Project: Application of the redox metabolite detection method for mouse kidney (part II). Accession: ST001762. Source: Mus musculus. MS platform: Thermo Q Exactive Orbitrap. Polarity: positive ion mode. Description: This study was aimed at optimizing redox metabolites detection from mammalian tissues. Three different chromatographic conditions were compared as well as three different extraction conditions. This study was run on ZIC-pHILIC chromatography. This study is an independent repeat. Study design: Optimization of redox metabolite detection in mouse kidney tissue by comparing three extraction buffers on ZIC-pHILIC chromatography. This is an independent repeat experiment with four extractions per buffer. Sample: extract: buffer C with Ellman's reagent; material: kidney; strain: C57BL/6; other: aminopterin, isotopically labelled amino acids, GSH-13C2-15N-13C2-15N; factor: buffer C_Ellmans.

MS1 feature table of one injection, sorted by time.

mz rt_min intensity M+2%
284.295 2.93 9.8e4 -
772.585 2.93 8.2e4 -
189.059 2.96 6.9e5 -
105.034 2.96 1.6e5 -
134.081 2.96 1.2e5 -
611.185 2.96 1.0e5 -
162.099 2.96 9.4e4 -
132.102 2.96 9.0e4 -
180.065 2.98 6.6e5 -
298.097 2.98 3.4e5 -
228.048 2.98 3.3e5 -
192.069 2.98 2.4e5 -
158.081 2.98 2.2e5 -
436.160 2.98 1.8e5 -
346.310 2.98 1.7e5 -
247.107 2.98 1.4e5 -
372.066 2.98 1.3e5 -
538.164 2.98 1.3e5 -
234.077 2.98 1.1e5 -
214.091 2.98 1.1e5 -
157.134 2.98 9.4e4 -
90.066 2.98 8.0e4 -
516.426 3.01 6.0e5 -
417.021 3.01 3.7e5 -
235.913 3.01 3.6e5 -
314.341 3.01 2.3e5 -
448.363 3.01 2.0e5 -
538.520 3.01 1.7e5 -
269.134 3.01 1.6e5 -
238.000 3.01 1.3e5 -
775.546 3.01 1.2e5 -
153.091 3.01 1.2e5 -
221.022 3.01 9.7e4 -
127.112 3.03 5.0e5 -
204.069 3.03 1.8e5 -
213.087 3.03 1.5e5 -
297.058 3.03 1.3e5 -
203.128 3.03 1.3e5 -
876.800 3.03 1.2e5 -
212.212 3.03 1.2e5 -
449.347 3.03 8.9e4 -
777.563 3.03 7.7e4 -
338.181 3.05 2.6e5 -
144.102 3.05 1.8e5 -
190.050 3.05 1.3e5 -
121.966 3.05 1.2e5 -
151.012 3.05 1.1e5 -
233.915 3.08 4.0e5 -
166.097 3.08 3.1e5 -
149.013 3.08 2.3e5 -
275.106 3.08 1.4e5 -
284.934 3.08 1.4e5 -
237.911 3.08 1.0e5 -
186.196 3.08 9.1e4 -
167.107 3.10 2.4e5 -
407.269 3.10 2.2e5 -
103.956 3.10 2.2e5 -
201.087 3.10 2.2e5 -
248.186 3.10 1.9e5 -
304.212 3.10 1.8e5 -
617.169 3.10 1.4e5 -
343.136 3.10 1.2e5 -
185.117 3.10 1.1e5 -
116.107 3.10 9.4e4 -
253.191 3.13 3.6e5 -
343.113 3.13 2.1e5 -
200.165 3.13 1.9e5 -
100.076 3.13 1.9e5 -
186.149 3.13 1.6e5 -
318.279 3.13 1.4e5 -
294.227 3.13 1.2e5 -
434.334 3.13 1.2e5 -
455.179 3.13 1.1e5 -
116.053 3.13 1.1e5 -
149.117 3.13 1.0e5 -
416.373 3.13 9.5e4 -
240.106 3.15 5.1e5 -
268.960 3.15 3.2e5 -
238.020 3.15 2.8e5 -
245.149 3.15 2.1e5 -
83.060 3.15 1.8e5 -
141.091 3.15 1.3e5 -
180.159 3.15 1.0e5 -
228.232 3.18 3.1e5 -
517.429 3.18 2.1e5 -
464.374 3.18 1.8e5 -
207.159 3.18 1.7e5 -
192.168 3.18 9.6e4 -
479.945 3.20 3.4e5 -
127.050 3.20 3.1e5 -
178.123 3.20 2.7e5 -
339.264 3.20 2.5e5 -
200.055 3.20 1.9e5 -
902.816 3.20 1.8e5 -
208.191 3.20 1.2e5 -
348.326 3.20 1.1e5 -
122.048 3.20 9.8e4 -
172.170 3.20 8.6e4 -
123.049 3.23 7.1e5 -
79.041 3.23 4.1e5 -
262.165 3.23 3.9e5 -
547.059 3.23 2.8e5 -
107.070 3.23 2.3e5 -
170.118 3.23 1.8e5 -
105.954 3.23 1.5e5 -
233.186 3.23 1.5e5 -
156.066 3.23 1.5e5 -
369.352 3.23 1.4e5 -
392.288 3.23 1.1e5 -
877.805 3.23 8.6e4 -
123.019 3.25 6.2e5 -
205.064 3.25 3.1e5 -
154.050 3.25 3.0e5 -
80.049 3.25 2.6e5 -
78.034 3.25 1.6e5 -
212.212 3.25 1.3e5 -
188.128 3.25 1.3e5 -
358.980 3.25 1.2e5 -
186.112 3.25 1.0e5 -
146.081 3.27 5.1e5 -
203.139 3.27 4.8e5 -
123.093 3.27 4.2e5 -
124.097 3.27 3.4e5 -
120.066 3.27 3.4e5 -
123.065 3.27 3.3e5 -
136.039 3.27 3.2e5 -
505.982 3.27 3.0e5 -
206.048 3.27 2.7e5 -
551.000 3.27 2.6e5 -
307.223 3.27 2.1e5 -
482.906 3.27 1.3e5 -
128.070 3.27 1.3e5 -
260.149 3.27 1.1e5 -
284.196 3.30 7.1e5 -
170.092 3.30 4.9e5 -
244.154 3.30 3.6e5 -
472.916 3.30 2.7e5 -
130.050 3.30 2.7e5 -
302.196 3.30 2.6e5 -
254.113 3.30 1.3e5 -
488.890 3.30 1.3e5 -
131.016 3.30 1.2e5 -
409.183 3.30 9.8e4 -
171.186 3.30 9.1e4 -
229.199 3.30 7.2e4 -
451.265 3.32 6.7e5 -
904.830 3.32 1.1e5 -
267.134 3.32 7.9e4 -
161.092 3.35 4.6e5 -
150.058 3.35 1.4e5 -
308.160 3.35 9.5e4 -
354.067 3.35 9.3e4 -
226.098 3.35 8.7e4 -
127.075 3.35 6.0e4 -
188.092 3.37 3.1e5 -
141.066 3.37 2.8e5 -
268.202 3.37 1.6e5 -
261.054 3.37 1.2e5 -
157.134 3.37 1.0e5 -
278.150 3.40 5.5e5 -
136.062 3.40 4.9e5 -
251.090 3.40 3.0e5 -
144.066 3.40 2.5e5 -
428.189 3.40 2.3e5 -
194.085 3.40 2.0e5 -
900.860 3.40 1.6e5 -
326.207 3.40 1.2e5 -
232.082 3.40 1.1e5 -
306.987 3.40 1.0e5 -
169.134 3.40 7.7e4 -
233.092 3.42 8.1e5 -
220.137 3.42 1.5e5 -
281.149 3.42 1.4e5 -
130.065 3.42 1.4e5 -
204.123 3.42 1.2e5 -
368.228 3.42 1.2e5 -
177.106 3.42 1.1e5 -
300.290 3.42 8.9e4 -
532.015 3.44 3.8e5 -
229.154 3.44 3.3e5 -
116.071 3.44 1.6e5 -
266.138 3.44 1.5e5 -
894.852 3.44 1.5e5 -
294.145 3.44 1.3e5 -
263.069 3.44 1.3e5 -
449.982 3.44 1.3e5 -
524.234 3.44 9.0e4 -
873.923 3.47 4.6e5 39
166.097 3.47 2.5e5 -
382.207 3.47 1.8e5 -
868.888 3.47 1.7e5 -
502.041 3.47 1.4e5 -
718.574 3.47 9.2e4 -
445.723 3.47 8.9e4 -
398.167 3.47 7.1e4 -
263.102 3.49 2.2e5 -
445.937 3.49 2.1e5 -
440.944 3.49 1.8e5 -
523.956 3.49 1.7e5 -
191.121 3.49 1.4e5 -
